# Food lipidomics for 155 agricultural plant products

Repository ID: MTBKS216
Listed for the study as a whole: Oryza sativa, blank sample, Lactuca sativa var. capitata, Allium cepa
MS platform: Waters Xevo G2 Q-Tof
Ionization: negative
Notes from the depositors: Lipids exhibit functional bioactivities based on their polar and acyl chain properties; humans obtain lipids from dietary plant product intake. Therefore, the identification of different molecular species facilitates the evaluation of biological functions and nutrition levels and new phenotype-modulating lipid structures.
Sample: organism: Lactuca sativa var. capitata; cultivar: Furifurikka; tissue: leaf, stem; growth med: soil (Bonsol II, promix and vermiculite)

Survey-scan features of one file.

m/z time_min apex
130.0386 10.82 1.6e2
937.5445 10.83 2.1e2
729.4116 10.83 1.9e2
757.4529 10.83 1.7e2
673.4698 10.83 3.2e2
195.8076 10.83 2.2e2
755.4130 10.83 1.7e2
136.0509 10.83 1.7e2
146.9684 10.84 2.4e2
197.8076 10.84 2.0e2
142.8799 10.86 1.6e2
669.4575 10.86 5.5e2
694.4575 10.86 3.8e2
937.5286 10.86 3.0e2
691.4473 10.86 2.2e2
322.7134 10.86 3.6e2
939.5418 10.86 2.4e2
148.0516 10.86 1.8e2
123.0569 10.87 3.0e2
125.0384 10.87 2.2e2
157.9347 10.87 1.9e2
485.2850 10.88 1.9e2
144.8862 10.88 2.6e2
134.0379 10.88 1.6e2
100.9321 10.89 3.6e2
127.0496 10.89 2.1e2
197.8049 10.90 3.1e2
144.8805 10.90 2.8e2
698.4832 10.90 1.7e2
696.4638 10.91 6.2e2
951.5013 10.91 2.6e2
127.0547 10.91 1.6e2
672.4664 10.91 6.7e2
139.0052 10.91 2.0e2
697.4851 10.92 4.8e2
792.4244 10.92 2.0e2
761.4660 10.92 2.9e2
106.0403 10.93 2.8e2
134.0360 10.93 1.6e2
195.8151 10.93 1.6e2
670.4619 10.94 3.1e2
144.8823 10.94 2.0e2
673.4816 10.94 1.9e2
758.4683 10.94 1.7e2
197.8086 10.96 1.8e2
951.5033 10.96 1.8e2
137.0339 10.96 1.7e2
109.0410 10.96 6.8e2
696.4747 10.96 6.1e2
938.5258 10.96 4.3e2
937.5392 10.96 2.3e2
142.8822 10.97 3.4e2
187.9380 10.97 3.0e2
694.4576 10.97 4.4e2
136.0497 10.97 1.7e2
485.2818 10.97 1.8e2
669.4476 10.98 6.4e2
134.0392 10.98 4.0e2
158.9803 10.98 1.8e2
696.4623 10.99 5.5e2
734.4385 10.99 2.1e2
697.4748 10.99 5.2e2
670.4501 10.99 2.5e2
755.4274 11.00 1.9e2
187.9439 11.00 1.8e2
322.7083 11.00 1.7e2
938.5435 11.02 2.7e2
119.9473 11.02 1.8e2
694.4480 11.02 5.6e2
670.4678 11.02 2.9e2
195.8092 11.02 1.7e2
124.0523 11.03 2.1e2
320.7175 11.03 2.8e2
937.5339 11.04 3.3e2
734.4643 11.04 1.8e2
756.4415 11.04 2.5e2
938.5297 11.05 1.6e2
673.4731 11.05 2.0e2
127.0542 11.05 1.8e2
734.4515 11.05 1.7e2
793.4169 11.06 1.8e2
731.4322 11.07 3.2e2
753.4320 11.07 1.6e2
691.4436 11.07 2.7e2
197.8095 11.07 1.5e2
106.0407 11.07 2.0e2
139.0076 11.07 1.8e2
150.0657 11.07 1.7e2
696.4552 11.08 6.3e2
791.4170 11.08 1.6e2
938.5087 11.09 5.5e2
322.7150 11.09 3.0e2
755.4328 11.10 2.0e2
669.4403 11.10 6.3e2
324.7140 11.11 2.1e2
734.4540 11.11 3.3e2
698.4753 11.11 2.1e2
197.8098 11.12 2.2e2
937.5205 11.12 5.0e2
137.0105 11.13 2.3e2
106.0431 11.13 2.9e2
100.9333 11.13 1.8e2
691.4301 11.14 2.1e2
122.0371 11.14 1.9e2
672.4653 11.14 6.9e2
136.0502 11.14 1.9e2
758.4530 11.15 2.2e2
106.0400 11.15 3.4e2
756.4473 11.15 2.9e2
123.0560 11.15 2.7e2
187.9479 11.16 2.0e2
691.4152 11.16 2.4e2
669.4510 11.17 6.5e2
146.8808 11.18 2.6e2
673.4678 11.18 2.2e2
694.4531 11.19 5.0e2
699.4898 11.19 2.6e2
755.4310 11.19 1.7e2
139.0100 11.20 4.2e2
158.9779 11.20 1.8e2
669.4500 11.20 5.1e2
144.8810 11.20 4.8e2
756.4403 11.21 4.2e2
697.4749 11.21 4.0e2
124.0518 11.21 2.1e2
753.4169 11.22 2.5e2
127.0496 11.22 2.2e2
187.9444 11.23 3.0e2
698.4913 11.23 2.2e2
670.4480 11.24 3.3e2
146.9660 11.24 1.8e2
669.4525 11.25 7.0e2
320.7182 11.25 3.5e2
144.8816 11.26 3.8e2
754.4196 11.26 1.7e2
694.4549 11.26 5.8e2
123.0545 11.26 2.6e2
134.0394 11.26 2.3e2
318.7194 11.26 1.6e2
106.0436 11.27 2.8e2
780.4273 11.27 1.7e2
324.7138 11.28 2.6e2
672.4623 11.28 4.8e2
673.4769 11.28 2.6e2
485.2850 11.28 2.3e2
146.9637 11.28 2.3e2
182.8349 11.28 1.6e2
756.4552 11.30 2.0e2
100.9335 11.30 1.6e2
144.8852 11.31 2.2e2
195.8131 11.31 2.3e2
672.4690 11.32 6.5e2
937.5123 11.32 2.0e2
127.0506 11.32 2.1e2
699.5029 11.32 1.6e2
754.4298 11.33 1.6e2
937.5300 11.34 5.0e2
793.4184 11.34 2.6e2
187.9430 11.34 2.5e2
670.4591 11.34 2.1e2
137.0330 11.34 4.3e2
758.4672 11.34 1.7e2
734.4711 11.36 2.0e2
113.0032 11.37 1.8e2
320.7136 11.37 2.6e2
199.8012 11.37 2.2e2
144.8825 11.38 3.8e2
734.4598 11.38 1.9e2
672.4689 11.39 5.6e2
322.7055 11.39 2.2e2
100.9328 11.39 2.1e2
756.4336 11.39 2.7e2
938.5099 11.39 2.5e2
669.4461 11.40 5.4e2
107.0288 11.40 2.3e2
106.0404 11.40 1.6e2
697.4806 11.41 4.5e2
130.0419 11.41 1.6e2
758.4579 11.41 2.2e2
428.6307 11.41 2.0e2
124.0550 11.42 2.3e2
144.8828 11.42 4.3e2
699.4854 11.42 2.1e2
142.8823 11.43 2.7e2
669.4559 11.43 6.9e2
672.4763 11.44 6.0e2
187.9382 11.44 3.7e2
106.0416 11.44 3.0e2
182.8385 11.44 2.6e2
320.7239 11.44 2.1e2
146.9669 11.44 2.1e2
756.4447 11.44 2.4e2
197.8060 11.44 2.0e2
698.4869 11.45 2.5e2
146.8815 11.45 1.7e2
696.4698 11.47 6.3e2
148.0523 11.47 1.8e2
670.4510 11.47 3.9e2
691.4468 11.47 3.2e2
756.4319 11.48 2.3e2
953.5166 11.48 2.1e2
322.7179 11.48 3.2e2
144.8789 11.49 4.4e2
127.0514 11.50 1.9e2
158.9769 11.50 1.9e2
802.5547 11.50 1.7e2
106.0371 11.51 3.4e2
146.9652 11.51 3.0e2
182.8378 11.51 2.0e2
756.4426 11.52 3.6e2
673.4852 11.54 2.8e2
187.9439 11.54 2.0e2
195.8089 11.55 2.9e2
123.0566 11.55 2.8e2
793.4387 11.55 2.3e2
938.5277 11.56 2.4e2
324.7163 11.56 2.4e2
755.4295 11.56 2.3e2
696.4589 11.56 6.8e2
158.9802 11.56 2.2e2
937.5197 11.57 1.6e2
756.4481 11.58 2.7e2
133.0420 11.58 2.3e2
100.9340 11.58 2.2e2
106.0427 11.58 1.8e2
160.8409 11.59 1.5e2
937.5277 11.60 2.5e2
670.4377 11.60 2.2e2
109.0437 11.61 5.9e2
134.0370 11.61 1.7e2
195.8138 11.61 3.4e2
739.4647 11.61 2.3e2
769.4172 11.61 2.0e2
673.4733 11.61 3.1e2
322.7164 11.61 2.8e2
951.5076 11.61 1.5e2
780.4596 11.62 2.4e2
939.5478 11.63 2.4e2
734.4552 11.64 2.3e2
219.8451 11.64 2.3e2
136.0544 11.64 2.2e2
694.4460 11.65 3.7e2
139.0082 11.65 1.6e2
120.0565 11.65 1.8e2
697.4757 11.66 5.4e2
182.8394 11.67 1.7e2
148.0489 11.67 3.7e2
124.0534 11.67 2.1e2
144.8849 11.67 2.2e2
937.5244 11.68 2.6e2
758.4661 11.68 2.1e2
732.4426 11.68 1.9e2
669.4565 11.68 4.7e2
320.7191 11.68 2.2e2
226.8961 11.68 2.2e2
123.0583 11.68 1.9e2
195.8105 11.69 1.5e2
142.8838 11.69 2.4e2
793.4357 11.69 1.6e2
127.0530 11.70 1.8e2
197.8053 11.70 2.8e2
182.8338 11.70 2.0e2
670.4578 11.70 3.0e2
320.7143 11.70 2.4e2
187.9421 11.70 2.4e2
729.4249 11.71 2.0e2
696.4698 11.72 6.4e2
739.4484 11.72 2.1e2
754.4219 11.72 2.0e2
781.4601 11.73 1.9e2
134.0382 11.73 1.7e2
112.9968 11.73 1.7e2
485.2771 11.73 2.8e2
753.4248 11.73 2.0e2
100.9337 11.73 1.9e2
698.4854 11.74 2.0e2
320.7200 11.74 1.8e2
757.4535 11.74 1.6e2
672.4700 11.74 6.1e2
137.0107 11.74 3.0e2
937.5354 11.74 3.0e2
324.7104 11.74 2.2e2
780.4342 11.74 1.8e2
699.4881 11.74 1.6e2
197.8123 11.75 1.8e2
937.5275 11.76 2.4e2
144.8818 11.76 3.3e2
753.4133 11.76 2.8e2
158.9773 11.76 2.4e2
127.0514 11.76 1.9e2
697.4841 11.77 6.6e2
767.4028 11.77 1.9e2
734.4614 11.78 3.1e2
320.7172 11.78 2.1e2
758.4523 11.78 1.9e2
134.0400 11.79 3.0e2
814.3960 11.79 2.2e2
146.9662 11.80 2.6e2
146.8771 11.80 2.1e2
106.0421 11.80 1.9e2
698.4728 11.80 2.9e2
694.4534 11.81 3.5e2
756.4379 11.81 4.3e2
197.8094 11.81 1.8e2
669.4521 11.82 6.7e2
148.0557 11.82 2.3e2
106.0386 11.82 1.9e2
100.9315 11.82 3.4e2
691.4507 11.83 2.6e2
755.4204 11.83 1.8e2
188.9449 11.84 2.5e2
691.4355 11.84 1.8e2
134.0328 11.85 3.9e2
181.9373 11.85 1.8e2
734.4624 11.86 2.2e2
791.4142 11.86 2.1e2
770.4272 11.86 1.8e2
146.9680 11.86 3.4e2
694.4460 11.87 3.0e2
150.0690 11.87 1.7e2
320.7142 11.87 3.9e2
160.8384 11.87 3.4e2
322.7200 11.88 1.9e2
670.4550 11.89 3.4e2
134.0336 11.89 2.0e2
322.7128 11.90 3.9e2
320.7153 11.91 5.1e2
219.8426 11.91 1.9e2
755.4397 11.92 2.9e2
197.8062 11.92 1.9e2
320.7181 11.92 2.5e2
758.4611 11.93 3.1e2
697.4805 11.94 5.5e2
699.4958 11.94 1.6e2
221.8424 11.95 3.3e2
187.9455 11.95 2.1e2
430.6255 11.95 1.5e2
146.9674 11.96 2.9e2
698.4757 11.96 1.7e2
197.8096 11.96 2.3e2
100.9357 11.97 2.9e2
231.9317 11.97 2.5e2
106.0376 11.97 1.8e2
697.4764 11.98 4.2e2
729.4208 11.98 2.9e2
187.9403 11.99 2.8e2
669.4544 11.99 5.6e2
158.9748 11.99 2.8e2
694.4478 12.00 5.6e2
182.8434 12.00 1.6e2
197.8041 12.00 2.5e2
756.4307 12.00 2.2e2
219.8462 12.00 1.6e2
937.5309 12.01 1.9e2
144.8853 12.01 2.9e2
146.9648 12.01 1.8e2
734.4780 12.02 1.9e2
939.5279 12.02 1.8e2
669.4459 12.03 6.4e2
322.7170 12.03 3.3e2
739.4596 12.03 2.1e2
100.9316 12.04 3.6e2
691.4295 12.04 3.4e2
753.4264 12.04 2.4e2
318.7115 12.04 2.0e2
696.4730 12.04 7.0e2
755.4282 12.04 2.5e2
106.0438 12.04 2.0e2
142.8832 12.05 4.4e2
139.0077 12.05 1.7e2
124.0505 12.05 6.0e2
756.4516 12.06 4.7e2
187.9434 12.06 2.6e2
673.4796 12.06 2.5e2
734.4595 12.07 2.5e2
182.8383 12.07 1.7e2
134.0391 12.07 2.4e2
320.7129 12.07 2.8e2
146.9628 12.07 2.8e2
181.9386 12.07 2.5e2
697.4824 12.08 4.3e2
144.8820 12.08 4.2e2
692.4375 12.08 2.0e2
485.2792 12.08 1.8e2
195.8098 12.08 2.1e2
124.0539 12.09 3.1e2
754.4312 12.09 2.3e2
758.4654 12.09 1.7e2
100.9322 12.09 1.6e2
197.8051 12.09 1.7e2
951.5114 12.10 2.3e2
148.0502 12.10 5.0e2
158.9770 12.10 4.7e2
691.4258 12.10 3.8e2
670.4425 12.10 1.6e2
322.7148 12.11 2.4e2
937.5248 12.11 2.8e2
698.4865 12.12 3.1e2
734.4756 12.12 1.9e2
142.8857 12.12 2.2e2
